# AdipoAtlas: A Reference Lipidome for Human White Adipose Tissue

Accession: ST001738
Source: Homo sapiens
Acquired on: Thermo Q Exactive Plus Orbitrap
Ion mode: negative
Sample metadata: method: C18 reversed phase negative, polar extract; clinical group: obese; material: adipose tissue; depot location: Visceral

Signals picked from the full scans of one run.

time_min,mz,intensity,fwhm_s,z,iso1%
27.70,216.863,7.6e5,5,-,-
27.70,238.893,3.0e5,19,-,-
27.70,156.930,2.2e5,13,-,-
27.70,220.859,1.8e5,15,-,-
27.70,200.919,1.6e5,14,1,17
27.70,114.939,1.4e5,12,-,-
27.70,254.819,9.9e4,21,-,-
27.70,436.808,9.8e4,9,-,-
27.70,396.868,9.0e4,11,-,-
27.70,587.797,7.6e4,8,-,-
27.70,352.869,6.5e4,32,-,-
27.70,330.838,4.4e4,25,-,-
27.70,657.782,4.3e4,13,-,-
27.70,567.764,4.0e4,8,-,-
27.71,178.978,8.1e5,9,-,-
27.71,218.861,7.1e5,17,-,-
27.71,110.943,3.1e5,9,-,-
27.71,198.923,2.5e5,15,-,-
27.71,332.876,1.6e5,12,-,-
27.71,262.851,1.5e5,16,-,-
27.71,249.978,1.0e5,26,-,-
27.71,457.839,8.5e4,10,-,-
27.71,438.805,8.4e4,10,-,-
27.71,463.795,5.3e4,11,-,-
27.71,440.803,5.3e4,8,-,-
27.71,354.844,4.8e4,7,-,-
27.71,635.752,4.7e4,11,-,-
27.71,376.835,4.2e4,11,-,-
27.71,459.837,3.9e4,11,-,-
27.72,260.853,1.8e5,15,-,-
27.72,284.881,1.6e5,17,-,-
27.73,154.933,3.9e5,12,-,-
27.73,176.869,3.1e5,15,-,-
27.73,158.928,1.4e5,13,-,-
27.73,593.814,9.0e4,17,-,-
27.73,189.863,8.3e4,12,-,-
27.73,398.865,5.9e4,9,-,-
27.73,113.941,3.9e4,12,-,-
27.73,157.931,3.8e4,13,-,-
27.74,130.881,1.2e6,16,-,-
27.74,152.925,9.7e5,30,1,3
27.74,216.863,8.4e5,3,1,3
27.74,327.881,3.1e5,16,-,-
27.74,132.879,2.7e5,15,-,-
27.74,525.826,1.6e5,12,-,-
27.74,350.871,1.5e5,32,-,-
27.74,240.892,1.4e5,19,-,-
27.74,503.796,1.1e5,13,-,-
27.74,288.840,1.1e5,21,-,-
27.74,527.824,7.3e4,15,-,-
27.74,435.808,7.2e4,15,-,-
27.74,437.806,6.3e4,12,-,-
27.74,191.861,6.2e4,16,-,-
27.74,549.793,6.0e4,8,-,-
27.74,565.766,5.4e4,8,-,-
27.74,374.837,4.6e4,14,-,-
27.74,553.788,4.5e4,8,-,-
27.74,264.849,4.3e4,10,-,-
27.74,282.883,3.5e5,19,1,6
27.74,178.921,9.2e4,33,-,-
27.74,505.793,8.3e4,15,-,-
27.74,551.790,7.2e4,7,-,-
27.74,290.838,5.3e4,19,-,-
27.74,550.791,4.7e4,15,-,-
27.74,595.812,4.0e4,18,-,-
27.74,266.910,3.9e4,14,-,-
27.75,333.837,1.0e5,20,-,-
27.75,335.836,4.5e4,21,-,-
27.75,324.852,3.8e4,7,-,-
27.76,154.924,4.7e5,9,-,-
27.76,395.868,2.1e5,25,-,-
27.76,125.926,2.1e5,37,-,-
27.76,225.822,1.1e5,25,-,-
27.76,633.754,6.2e4,12,-,-
27.76,169.916,4.9e4,32,-,-
27.76,163.882,4.3e4,50,-,-
27.77,153.933,1.7e5,28,-,-
27.77,329.879,1.4e5,17,-,-
27.77,127.924,1.0e5,32,-,-
27.77,356.827,6.2e4,25,-,-
27.77,161.884,6.0e4,50,-,-
27.77,531.783,4.7e4,15,-,-
27.77,146.876,3.8e4,10,-,-
27.78,197.923,1.2e5,31,-,-
27.78,397.866,9.9e4,22,-,-
27.78,452.811,5.1e4,13,-,-
27.78,109.939,5.1e4,20,-,-
27.79,154.924,4.3e5,20,-,-
27.79,176.923,1.8e5,44,-,-
27.79,199.921,6.7e4,28,-,-
27.80,328.840,5.4e4,18,-,-
27.80,548.793,4.8e4,17,-,-
27.80,223.824,1.3e5,25,-,-
27.80,155.931,7.9e4,25,-,-
27.80,160.897,7.1e4,27,-,-
27.83,174.960,5.2e4,10,-,-
27.84,159.889,9.0e4,32,-,-
27.85,203.879,1.1e5,29,-,-
27.86,212.882,4.2e4,36,-,-
27.86,454.809,4.1e4,16,-,-
27.87,142.896,3.2e5,5,-,-
27.87,571.783,3.9e4,16,-,-
27.88,159.887,2.7e5,64,-,-
27.90,469.812,3.8e4,29,-,-
27.91,463.856,9.3e4,39,-,-
27.91,465.854,5.3e4,32,-,-
27.92,401.825,5.4e4,26,-,-
27.92,205.878,4.6e4,26,-,-
27.93,259.783,5.2e4,38,-,-
27.93,161.888,4.4e4,22,-,-
27.97,100.905,6.7e5,8,-,-
27.97,142.896,3.0e5,53,-,-
27.97,257.785,4.9e4,37,-,-
27.97,278.880,3.8e4,36,-,-
27.98,161.885,9.9e4,54,-,-
28.00,132.868,1.2e6,2,-,-
28.01,220.913,9.1e4,48,-,-
28.03,238.894,9.0e4,2,-,-
28.03,222.911,4.3e4,38,-,-
28.03,271.867,4.1e4,32,-,-
28.04,272.899,5.7e4,51,-,-
28.04,182.879,4.1e4,30,-,-
28.06,226.869,6.9e4,36,-,-
28.06,339.854,4.1e4,36,-,-
28.08,336.655,5.0e4,64,-,-
28.09,238.894,8.0e4,4,-,-
28.10,100.904,4.6e5,5,-,-
28.11,334.658,1.4e5,62,-,-
28.12,238.894,7.6e4,4,-,-
28.12,531.843,4.0e4,34,-,-
28.14,100.905,6.1e5,8,-,-
28.14,288.900,5.6e4,66,-,-
28.15,401.885,5.9e4,61,-,-
28.16,164.842,3.5e5,12,-,-
28.17,193.913,3.9e4,39,-,-
28.19,335.896,5.7e4,65,-,-
28.19,333.898,1.3e5,66,-,-
28.20,216.909,9.2e4,56,-,-
28.23,100.905,5.7e5,3,-,-
28.24,134.866,3.4e5,9,-,-
28.31,100.904,3.7e5,4,-,-
28.52,202.798,4.3e4,7,-,-
28.57,112.986,1.1e6,5,-,-
28.58,202.798,3.8e4,9,-,-
28.65,100.905,3.5e5,3,-,-
28.71,100.905,3.5e5,59,-,-
28.74,112.986,1.1e6,5,-,-
28.84,112.986,1.2e6,2,-,-
28.87,112.986,1.2e6,8,-,-
28.87,164.842,5.3e4,5,-,-
28.95,164.842,4.6e4,6,-,-
29.02,167.837,5.8e4,138,-,-
29.05,164.842,3.8e4,5,-,-
29.12,112.986,1.2e6,19,-,-
29.16,206.973,7.7e5,98,-,-
29.25,169.833,5.0e4,146,-,-
29.26,164.842,4.4e4,11,-,-
29.37,112.986,1.2e6,2,-,-
29.73,198.803,5.3e4,5,-,-
29.81,198.803,5.6e4,7,-,-
29.83,206.973,9.1e5,42,-,-
29.95,198.803,5.0e4,8,-,-
29.96,112.986,1.2e6,2,-,-
30.00,198.803,4.4e4,2,-,-
30.13,198.803,4.5e4,9,-,-
30.18,198.803,4.1e4,2,-,-
30.20,206.973,9.9e5,22,-,-
30.22,198.803,4.7e4,4,-,-
30.28,198.803,4.1e4,5,-,-
30.35,112.985,1.2e6,9,-,-
30.38,198.803,4.4e4,7,-,-
30.55,198.803,4.2e4,5,-,-
30.66,198.803,3.8e4,7,-,-
30.67,112.986,1.2e6,6,-,-
30.72,112.986,1.2e6,3,-,-
30.78,112.986,1.2e6,4,-,-
30.93,206.973,1.1e6,47,-,-
31.04,198.803,4.0e4,8,-,-
31.64,112.986,1.2e6,6,-,-
31.64,112.986,1.2e6,2,-,-
31.93,112.986,1.2e6,4,-,-
31.95,112.986,1.2e6,4,-,-
32.13,146.939,4.6e5,321,-,-
32.32,190.928,6.1e5,322,-,-
32.39,206.973,1.2e6,94,-,-
32.67,102.949,1.6e5,303,-,-
33.24,112.986,1.2e6,10,-,-
33.30,112.986,1.2e6,9,-,-
33.77,112.986,1.2e6,3,-,-
33.93,206.973,1.2e6,85,-,-
33.93,150.983,3.5e5,306,-,-
